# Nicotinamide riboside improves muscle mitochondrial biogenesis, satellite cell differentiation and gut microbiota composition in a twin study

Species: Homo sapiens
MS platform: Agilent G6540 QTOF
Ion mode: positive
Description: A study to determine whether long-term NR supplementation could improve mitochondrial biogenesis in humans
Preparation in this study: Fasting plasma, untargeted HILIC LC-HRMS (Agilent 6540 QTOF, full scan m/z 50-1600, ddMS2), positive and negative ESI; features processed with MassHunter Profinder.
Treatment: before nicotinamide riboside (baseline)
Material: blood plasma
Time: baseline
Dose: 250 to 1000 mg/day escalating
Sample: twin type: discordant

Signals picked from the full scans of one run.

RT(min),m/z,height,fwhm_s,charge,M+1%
1.99,288.290,1.7e3,93,-,-
1.99,1051.580,1.3e3,4,1,76
1.99,564.248,1.2e3,5,1,41
1.99,199.128,8.7e2,4,-,-
1.99,570.255,7.7e2,4,-,-
1.99,312.158,7.2e2,34,-,-
1.99,381.340,6.5e2,7,-,-
1.99,385.349,4.9e2,24,-,-
1.99,214.178,4.4e2,6,-,-
1.99,615.180,4.3e2,4,-,-
1.99,472.375,4.2e2,14,-,-
2.00,1027.579,1.5e3,3,1,50
2.00,664.457,1.5e3,37,-,-
2.00,1049.559,6.1e2,4,1,58
2.00,171.150,4.6e2,11,-,-
2.00,372.347,4.0e2,4,-,-
2.01,287.170,9.1e2,4,-,-
2.01,644.493,8.4e2,29,-,-
2.01,266.223,7.3e2,13,-,-
2.01,156.113,5.3e2,32,-,-
2.01,346.130,4.7e2,6,-,-
2.01,364.140,4.2e2,4,-,-
2.02,1003.576,1.6e3,3,1,43
2.02,550.287,1.1e3,6,-,-
2.02,540.248,8.7e2,5,-,-
2.02,1025.559,7.1e2,4,-,-
2.02,185.165,5.4e2,5,-,-
2.02,208.135,4.8e2,4,-,-
2.03,227.174,1.3e3,60,-,-
2.03,601.265,1.2e3,7,-,-
2.03,546.256,6.7e2,6,-,-
2.03,601.210,3.9e2,2,-,-
2.04,425.368,7.0e2,12,-,-
2.04,672.289,6.8e2,6,-,-
2.04,195.149,5.5e2,11,-,-
2.04,222.113,4.6e2,8,-,-
2.04,319.285,4.3e2,7,-,-
2.05,534.315,1.9e3,6,1,31
2.05,675.675,5.6e2,8,-,-
2.05,541.446,5.2e2,8,-,-
2.05,349.296,4.6e2,7,-,-
2.05,169.133,3.8e2,14,-,-
2.06,172.098,5.2e2,27,-,-
2.06,347.314,4.4e2,13,-,-
2.06,153.100,4.0e2,6,-,-
2.07,336.317,1.2e3,70,-,-
2.07,180.103,7.5e2,5,-,-
2.07,983.602,6.4e2,4,-,-
2.07,981.590,5.7e2,4,1,72
2.07,520.277,4.5e2,2,-,-
2.08,378.177,1.0e3,5,-,-
2.08,518.264,8.0e2,4,-,-
2.08,150.127,5.7e2,7,-,-
2.08,961.627,5.4e2,2,-,-
2.09,301.139,9.8e2,4,-,-
2.09,247.107,9.1e2,5,-,-
2.09,333.300,6.9e2,35,-,-
2.09,129.066,6.7e2,4,-,-
2.09,959.608,6.5e2,4,-,-
2.09,296.162,5.8e2,4,-,-
2.09,386.194,5.4e2,4,-,-
2.09,710.205,5.4e2,16,-,-
2.09,193.142,5.2e2,9,-,-
2.09,290.285,4.8e2,16,-,-
2.10,112.050,1.4e3,3,-,-
2.10,147.076,8.3e2,4,-,-
2.10,133.076,5.5e2,5,-,-
2.10,155.117,4.3e2,7,-,-
2.10,84.044,4.0e2,5,-,-
2.11,248.093,1.7e3,4,-,-
2.11,289.292,4.2e2,3,-,-
2.12,178.159,4.7e2,8,-,-
2.12,498.351,4.0e2,5,-,-
2.13,274.164,5.4e2,6,-,-
2.13,468.309,4.9e2,4,-,-
2.13,311.177,4.8e2,3,-,-
2.13,174.124,4.5e2,6,-,-
2.13,429.339,3.9e2,19,-,-
2.14,126.066,1.1e3,4,-,-
2.15,298.115,2.2e3,4,1,23
2.15,166.073,6.6e2,2,-,-
2.15,262.253,6.4e2,6,-,-
2.15,309.295,4.7e2,3,-,-
2.15,372.274,4.5e2,10,-,-
2.15,440.381,4.4e2,4,-,-
2.15,440.355,4.3e2,9,-,-
2.15,314.179,3.9e2,5,-,-
2.15,146.117,3.8e2,4,-,-
2.16,955.579,2.0e3,4,1,59
2.16,977.561,1.3e3,4,1,55
2.16,516.250,1.1e3,4,1,35
2.16,157.134,7.6e2,20,-,-
2.16,203.064,7.5e2,6,-,-
2.16,239.147,6.5e2,4,-,-
2.16,567.180,6.4e2,5,-,-
2.16,386.122,5.2e2,15,-,-
2.16,334.138,4.8e2,17,-,-
2.16,157.170,3.9e2,16,-,-
2.16,688.516,3.9e2,4,-,-
2.17,522.257,1.4e3,5,-,-
2.17,357.686,1.1e3,4,-,-
2.17,224.130,5.1e2,11,-,-
2.17,170.128,4.4e2,12,-,-
2.17,59.060,4.0e2,13,-,-
2.17,349.291,3.8e2,9,-,-
2.18,697.339,1.5e3,4,1,30
2.18,122.081,1.2e3,9,-,-
2.18,931.581,6.5e2,4,-,-
2.18,708.495,5.3e2,20,-,-
2.18,746.563,3.9e2,12,-,-
2.19,282.279,8.3e2,6,-,-
2.19,234.221,5.4e2,29,-,-
2.20,245.187,1.5e3,5,1,24
2.20,257.224,6.2e2,4,-,-
2.20,89.060,4.0e2,6,-,-
2.21,585.475,6.3e2,9,-,-
2.21,316.318,5.0e2,5,-,-
2.21,786.606,4.2e2,6,-,-
2.21,294.252,4.0e2,5,-,-
2.22,498.256,1.1e3,5,-,-
2.22,318.182,7.2e2,6,-,-
2.22,153.139,4.3e2,10,-,-
2.22,111.055,4.0e2,4,-,-
2.22,136.050,4.0e2,6,-,-
2.23,213.142,5.6e2,3,-,-
2.23,198.157,4.0e2,6,-,-
2.24,243.208,8.8e2,8,-,-
2.24,195.186,6.2e2,4,-,-
2.24,372.277,4.6e2,8,-,-
2.24,422.347,4.0e2,6,-,-
2.24,283.175,3.8e2,6,-,-
2.25,234.097,4.6e2,15,-,-
2.25,344.227,4.3e2,6,-,-
2.25,111.091,4.1e2,9,-,-
2.25,123.056,4.1e2,6,-,-
2.26,271.094,1.8e3,4,-,-
2.26,224.127,6.6e2,8,-,-
2.26,452.277,6.2e2,4,-,-
2.26,352.321,4.1e2,24,-,-
2.26,159.065,4.1e2,4,-,-
2.27,658.360,1.6e3,4,1,42
2.27,482.327,1.5e3,5,1,37
2.27,90.091,4.7e2,7,-,-
2.27,124.040,3.9e2,5,-,-
2.28,296.151,6.5e2,4,-,-
2.28,299.139,6.5e2,5,-,-
2.28,158.962,5.1e2,8,-,-
2.29,600.468,1.3e3,33,-,-
2.29,325.201,5.1e2,6,-,-
2.29,289.087,4.1e2,5,-,-
2.29,354.338,3.8e2,7,-,-
2.30,226.159,9.6e2,11,-,-
2.30,290.282,6.2e2,7,-,-
2.30,119.089,5.4e2,5,-,-
2.30,156.112,5.0e2,12,-,-
2.30,302.197,4.7e2,9,-,-
2.31,466.299,1.1e3,5,-,-
2.32,339.345,1.7e3,93,-,-
2.32,467.302,5.7e2,3,-,-
2.32,708.491,5.6e2,3,-,-
2.32,732.545,3.9e2,11,-,-
2.33,384.347,1.5e3,101,-,-
2.33,425.366,9.6e2,32,-,-
2.33,382.378,6.9e2,10,-,-
2.33,266.223,6.6e2,19,-,-
2.33,280.238,5.7e2,6,-,-
2.33,629.504,3.9e2,15,-,-
2.34,497.428,5.8e2,7,-,-
2.35,615.487,8.4e2,13,-,-
2.35,109.076,5.6e2,14,-,-
2.35,309.297,5.4e2,13,-,-
2.35,283.176,4.7e2,13,-,-
2.35,270.158,4.4e2,5,-,-
2.36,250.145,1.1e3,5,-,-
2.36,195.147,5.9e2,13,-,-
2.36,319.283,4.4e2,11,-,-
2.36,136.051,4.0e2,6,-,-
2.37,538.539,8.5e2,7,-,-
2.38,521.270,8.9e2,4,-,-
2.38,145.075,6.2e2,4,-,-
2.38,262.255,4.0e2,3,-,-
2.39,428.338,1.2e3,19,-,-
2.39,541.449,5.8e2,15,-,-
2.39,528.433,3.9e2,21,-,-
2.40,199.130,9.9e2,20,-,-
2.40,266.222,5.9e2,9,-,-
2.40,710.205,4.2e2,21,-,-
2.41,244.189,9.2e2,5,-,-
2.41,628.498,7.4e2,10,-,-
2.41,317.150,6.1e2,5,-,-
2.41,174.126,5.5e2,23,-,-
2.42,378.325,7.0e2,13,-,-
2.42,309.299,6.0e2,5,-,-
2.42,222.112,4.3e2,9,-,-
2.43,237.231,7.0e2,7,-,-
2.43,322.289,5.0e2,6,-,-
2.43,522.358,4.6e2,15,-,-
2.44,229.199,6.9e2,20,-,-
2.44,391.342,6.1e2,23,-,-
2.44,319.285,5.1e2,5,-,-
